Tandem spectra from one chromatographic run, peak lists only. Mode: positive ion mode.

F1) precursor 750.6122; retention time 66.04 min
strong (>30%): 184.073
medium (5-30%): 109.101 185.076 186.077 387.287 626.582
weak (<5%): 93.070 95.086 97.101 106.878 119.086 216.026 249.090 260.181 266.284 296.032 361.273 416.363 502.451 732.699

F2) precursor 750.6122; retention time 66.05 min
strong (>30%): 364.334 390.334 732.756 733.853
medium (5-30%): 184.101 361.339 365.287 367.386 387.394 392.351 609.682 626.663 652.502 690.636 691.735 692.728 694.626 703.202 706.633 715.699 718.789 720.922 722.891 731.847
weak (<5%): 185.109 705.754 714.747 741.905

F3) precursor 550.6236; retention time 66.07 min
strong (>30%): 284.294 294.315 296.330 300.325 532.584

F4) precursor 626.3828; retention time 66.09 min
strong (>30%): 385.312
medium (5-30%): 231.108 240.130 242.132 357.440 521.432 595.468 607.753 608.769
weak (<5%): 241.111 301.357 351.212 386.351 474.316 505.513 506.473 566.344 579.604 589.743 594.547 609.574 610.549

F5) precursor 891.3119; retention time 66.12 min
strong (>30%): 184.073
medium (5-30%): 119.137 173.106 412.322 460.223 626.373 717.065 739.089 813.831
weak (<5%): 143.149 268.961 276.695 875.971

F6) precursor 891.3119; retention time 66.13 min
strong (>30%): 831.564 832.723 872.865 873.965
medium (5-30%): 184.115 563.652 579.741 591.627 605.958 607.668 617.347 631.678 635.613 706.796 707.758 760.590 802.877 803.929 805.985 806.843 833.852 835.445 847.843 854.811 855.950 859.920 874.857 880.208

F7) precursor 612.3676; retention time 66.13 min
strong (>30%): 240.112 612.368
medium (5-30%): 231.091 241.120 242.128 357.066 371.247
weak (<5%): 105.044 149.045 212.118 221.084 223.082 226.097 299.060 355.069 356.069 380.164 417.033 460.286 492.300 507.323 565.330 581.347

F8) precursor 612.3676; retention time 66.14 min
strong (>30%): 242.117 357.096 371.277
medium (5-30%): 231.072 240.110 355.080 356.097 507.415 580.490 581.444 593.680 594.636 595.459
weak (<5%): 215.241 241.071 351.216 372.152 373.129 379.226 444.303 460.362 491.417 492.463 552.525 554.497 565.417 579.202 596.419

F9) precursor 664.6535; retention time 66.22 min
strong (>30%): 608.500 646.736
medium (5-30%): 552.422 607.724 629.714 647.698
weak (<5%): 551.454 606.825 609.304

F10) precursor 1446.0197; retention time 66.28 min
strong (>30%): 844.587 855.590 871.634 873.662 1428.638 1429.445
medium (5-30%): 407.358 798.833 820.917 822.717 845.713 847.595 848.841 854.536 869.636 872.517 898.664 923.609 1089.041 1193.579 1309.168 1313.078 1363.257 1385.470 1386.661 1387.314 1388.445 1430.556

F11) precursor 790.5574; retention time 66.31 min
strong (>30%): 184.073
medium (5-30%): 185.076
weak (<5%): 186.077 649.515

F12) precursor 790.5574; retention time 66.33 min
strong (>30%): 605.629
medium (5-30%): 184.008 185.050 606.293 649.550 771.875 772.819
weak (<5%): 747.579 773.740

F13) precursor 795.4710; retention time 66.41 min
strong (>30%): 264.249 403.382 421.428 614.674 615.760 777.785
medium (5-30%): 183.996 265.250 340.105 616.695 617.847 632.810 633.693 654.674 703.776 735.604 736.614 737.911 739.634 776.781 778.664
weak (<5%): 665.042 669.593 671.664 738.718 759.274 763.823 768.799

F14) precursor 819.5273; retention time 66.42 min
strong (>30%): 184.073
medium (5-30%): 95.085 185.076 186.077 322.013
weak (<5%): 97.101 109.101 111.117 123.117 137.131

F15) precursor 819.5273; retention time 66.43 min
strong (>30%): 445.512 463.490
medium (5-30%): 184.037 322.029 800.820 801.873 802.722
weak (<5%): 185.071 446.263 464.170 634.770 651.777 759.734 760.775 775.899 787.765

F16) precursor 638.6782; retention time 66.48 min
strong (>30%): 638.670
medium (5-30%): 397.324 398.288 603.776 620.750 621.676
weak (<5%): 231.080 240.169 242.138 283.273 311.341 338.320 533.536 562.673 563.763 578.060 578.687 579.616 580.597 582.450 583.538 585.814 592.755 602.696 606.683 607.574 619.868 622.539

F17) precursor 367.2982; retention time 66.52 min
strong (>30%): 137.126 231.217 243.217 257.207
medium (5-30%): 81.090 271.228 297.276 311.290 349.363
weak (<5%): 95.099 121.162 159.159 257.994 283.308 285.291 350.413

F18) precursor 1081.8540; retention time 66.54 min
strong (>30%): 449.312 1064.139
medium (5-30%): 351.339 447.323 473.427 475.425 606.826 669.394 781.723 797.831 825.811 1022.056 1023.275 1024.031 1039.189 1046.325 1049.851 1063.204 1065.127
weak (<5%): 439.391 456.469 539.458 697.223 731.724 815.774 824.599 853.984 1037.979

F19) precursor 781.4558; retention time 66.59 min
strong (>30%): 389.399 407.431 763.792 764.595
medium (5-30%): 340.015 392.318 640.693 656.840 721.569 722.590 725.727 746.622 762.818
weak (<5%): 184.085 390.402 393.398 406.451 420.377 421.378 524.613 650.848 657.847 664.862 683.638 723.671 724.708 753.708

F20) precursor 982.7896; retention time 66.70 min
strong (>30%): 368.319 964.158 965.039 965.963
medium (5-30%): 367.372 369.363 421.428 503.286 504.551 505.473 598.632 599.584 647.710 651.618 659.633 661.636 665.574 731.507 734.752 735.788 898.034 920.123 923.026 923.938 924.911 925.973 947.054 950.870

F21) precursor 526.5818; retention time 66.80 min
strong (>30%): 507.774
medium (5-30%): 508.791

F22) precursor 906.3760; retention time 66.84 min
strong (>30%): 135.062 149.044 177.109 184.073 223.063
medium (5-30%): 153.073 167.055 185.077 195.119 207.068 221.084 225.043 225.079 239.094 251.127 269.137 281.050 285.009 299.061 341.018 343.156 355.069 359.028
weak (<5%): 93.037 146.981 241.073 325.145 415.035

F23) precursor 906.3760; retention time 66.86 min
strong (>30%): 325.118 473.129 889.214
medium (5-30%): 177.138 207.000 251.085 341.062 343.158 355.065 399.208 429.117 547.106 694.489 695.316 765.872 847.842 887.981
weak (<5%): 209.079 281.103 283.068 324.344 503.183 621.388 638.565 756.776 845.833 846.801 869.805

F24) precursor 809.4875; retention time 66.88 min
strong (>30%): 417.480 435.489
medium (5-30%): 340.003 791.878 792.540
weak (<5%): 749.772 750.660 790.875

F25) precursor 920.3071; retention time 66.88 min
strong (>30%): 149.044 184.073 221.084 225.042 239.094 281.050 299.061
medium (5-30%): 147.065 167.055 207.032 295.102 355.069 369.121
weak (<5%): 209.011 227.021 285.009 313.113 341.017 359.027

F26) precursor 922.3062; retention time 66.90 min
strong (>30%): 149.044 184.073 221.084 225.042 239.094 299.061
medium (5-30%): 147.065 150.043 151.041 167.055 207.031 222.084 223.080 226.042 227.038 240.095 241.091 281.050 282.051 283.047 295.102 296.103 297.100 300.061 301.058 355.069 369.121
weak (<5%): 356.070

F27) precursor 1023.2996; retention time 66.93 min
strong (>30%): 1005.066 1006.147
medium (5-30%): 418.352 449.324 498.514 525.657 590.557 684.831 755.761 757.763 771.133 798.028 838.942 885.050 909.219 923.656 946.778 947.993 950.113 962.950 964.023 965.070 966.672 987.166 991.053 992.133 994.079 1007.050

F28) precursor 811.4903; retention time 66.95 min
strong (>30%): 417.484 418.478 435.429 436.524 437.531 794.638
medium (5-30%): 184.037 340.121 341.011 341.989 752.699 792.870 793.943
weak (<5%): 277.025 293.368 319.366 347.426 388.474 543.487 627.850 685.835 710.798 736.851 751.753 753.620 764.867 791.854 795.309

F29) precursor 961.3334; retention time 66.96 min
strong (>30%): 925.977 943.895 944.904
medium (5-30%): 901.630 902.782 925.091 926.862 942.937
weak (<5%): 637.714 641.706 642.625 643.654 647.816 657.511 675.442 678.756 718.777 809.809 811.950 851.831 873.298 876.669 922.865 928.964 930.002 945.698

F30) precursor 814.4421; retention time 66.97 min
strong (>30%): 184.055 521.525 629.588 795.861 796.830 797.739
medium (5-30%): 185.137 259.183 339.343 392.344 476.473 543.619 547.499 569.536 586.752 673.676 740.870 754.750 755.749 756.714 771.161 777.994 779.814
weak (<5%): 423.474 437.456 715.756 716.705 726.968

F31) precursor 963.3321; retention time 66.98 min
strong (>30%): 945.950
medium (5-30%): 595.559 638.557 659.046 659.796 677.610 691.878 741.303 780.967 877.830 903.746 904.894 907.104 918.072 925.553 927.111 928.029 929.123 931.961 934.090 945.014 947.123
weak (<5%): 640.703 655.581 703.890 852.544 906.127 909.760

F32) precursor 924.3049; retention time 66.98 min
strong (>30%): 149.044 184.073 221.084 222.084 223.080 225.042 226.042 227.038 239.094 299.061
medium (5-30%): 147.065 150.043 151.041 167.055 185.077 207.031 209.012 224.081 228.040 240.095 241.091 281.050 282.050 283.047 295.101 300.062 301.058 302.058

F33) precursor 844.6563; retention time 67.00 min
strong (>30%): 184.064 704.776 827.845
medium (5-30%): 185.056 367.415 368.323 521.569 589.677 593.486 660.818 661.767 772.008 785.783 786.690 787.749 813.822 826.949 828.765
weak (<5%): 461.412 504.734 561.627 577.635 590.800 591.664 660.207 703.816 789.640 809.761

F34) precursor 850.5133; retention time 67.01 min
strong (>30%): 184.073
weak (<5%): 124.999 146.866 146.982 185.075 313.380 470.361 566.122 763.459

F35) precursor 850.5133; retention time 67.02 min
strong (>30%): 791.764 832.894 833.880
medium (5-30%): 184.035 372.188 543.645 549.651 565.581 568.367 585.126 620.935 665.751 666.666 667.688 709.863 713.624 714.572 763.615 774.804 790.818 792.763 794.813 807.656 815.077 816.001 817.916 818.956 831.858

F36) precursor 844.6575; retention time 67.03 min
strong (>30%): 184.039 703.734 826.844
medium (5-30%): 185.033 367.417 523.533 659.666 784.841 785.768 786.774 812.923 825.965 827.899
weak (<5%): 231.183 461.515 504.677 518.623 524.512 525.619 573.685 576.440 587.721 597.544 606.720 770.918 784.134 808.884 815.152

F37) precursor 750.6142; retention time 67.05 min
strong (>30%): 364.244 390.286 493.435 732.753 733.727
medium (5-30%): 184.072 361.360 367.335 387.340 392.368 423.417 451.414 477.455 479.389 505.530 507.492 522.643 551.660 605.676 626.687 690.800 692.785 694.780 705.545 707.620 715.789 718.826 731.879

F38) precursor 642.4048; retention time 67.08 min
strong (>30%): 399.350 400.335 401.315
medium (5-30%): 231.091 232.105 240.100 241.119 242.104 243.116 520.430 521.429 536.452 581.541 610.502 611.478
weak (<5%): 233.072 244.117 352.251 489.416 537.421 582.537 594.481 609.428 624.656

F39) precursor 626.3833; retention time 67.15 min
strong (>30%): 385.330
medium (5-30%): 231.092 240.137 242.144 521.477 595.475 607.750 608.716
weak (<5%): 241.094 325.372 351.310 379.241 386.179 505.424 506.428 519.446 566.410 579.469 594.423 609.602 610.566

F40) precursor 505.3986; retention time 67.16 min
strong (>30%): 487.471
medium (5-30%): 137.121 151.107 235.151 253.152 263.191 281.100 283.004 379.453 395.330 445.392 447.465 463.319 486.447 488.594 497.004
weak (<5%): 165.163 180.176 207.157 237.233 345.035 367.354 381.314 417.057 435.335 446.697 449.470 459.432

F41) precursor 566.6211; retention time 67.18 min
strong (>30%): 300.356 370.411 548.687 549.630
medium (5-30%): 267.263 270.277 281.328 282.325 296.297 297.310 298.328 299.348 309.353 310.328 328.389 536.688 547.685
weak (<5%): 125.086 153.099 327.361 520.619 524.600

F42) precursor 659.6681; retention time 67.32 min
strong (>30%): 641.703
medium (5-30%): 239.216 267.307 281.274 295.264 309.294 323.332 337.272 351.368 365.392 379.413 393.444 407.448 435.457 449.505 463.526 477.527 505.608 519.599 533.626 561.542 575.624 589.713 601.681 603.669 613.742 623.734 642.657

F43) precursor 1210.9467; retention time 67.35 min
strong (>30%): 561.450 609.562 651.654 1180.149 1194.248
medium (5-30%): 367.414 388.440 577.422 585.643 600.555 602.710 605.756 606.524 607.585 621.742 623.550 627.846 629.684 634.595 1110.281 1129.227 1140.166 1151.561 1152.318 1154.124 1163.131 1179.214 1195.037

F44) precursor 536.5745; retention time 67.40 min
strong (>30%): 503.179 519.147
medium (5-30%): 281.073

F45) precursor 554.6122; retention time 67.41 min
strong (>30%): 297.334 554.613
medium (5-30%): 296.331 535.600 536.604
weak (<5%): 298.337 300.325 301.329

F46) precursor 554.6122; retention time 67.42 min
strong (>30%): 535.866
medium (5-30%): 536.805

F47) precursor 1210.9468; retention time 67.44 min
strong (>30%): 584.502 606.504 1153.832 1179.221 1193.055 1194.263
medium (5-30%): 558.668 568.090 597.502 603.418 607.496 620.564 628.650 651.639 690.305 735.350 862.790 891.135 955.057 994.253 1009.229 1104.228 1137.218 1151.004 1152.127 1152.884 1172.990 1175.207

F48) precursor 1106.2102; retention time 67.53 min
strong (>30%): 552.605 553.609 554.612
weak (<5%): 296.330 529.409 535.599

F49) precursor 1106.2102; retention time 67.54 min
strong (>30%): 552.881 553.750 554.640
weak (<5%): 555.456

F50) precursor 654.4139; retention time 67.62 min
strong (>30%): 240.112 241.120 654.415
medium (5-30%): 231.091 242.128 413.294
weak (<5%): 95.049 105.045 109.076 136.075 210.102 212.118 226.097 338.153 380.164 502.334 533.353 534.348 607.377 622.389 623.397

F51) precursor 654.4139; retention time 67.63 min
strong (>30%): 413.353
medium (5-30%): 231.111 240.109 242.128 549.459 622.482 623.504 635.745 636.768
weak (<5%): 351.195 414.347 533.397 534.438 547.433 594.512 607.555 637.629 638.536

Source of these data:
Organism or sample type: Homo sapiens
Mass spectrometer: LTQ Orbitrap Velos
Method: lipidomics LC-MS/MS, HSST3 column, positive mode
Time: 0 h
Material: primary lung fibroblasts
Treatment: icMERS-CoV infection
Data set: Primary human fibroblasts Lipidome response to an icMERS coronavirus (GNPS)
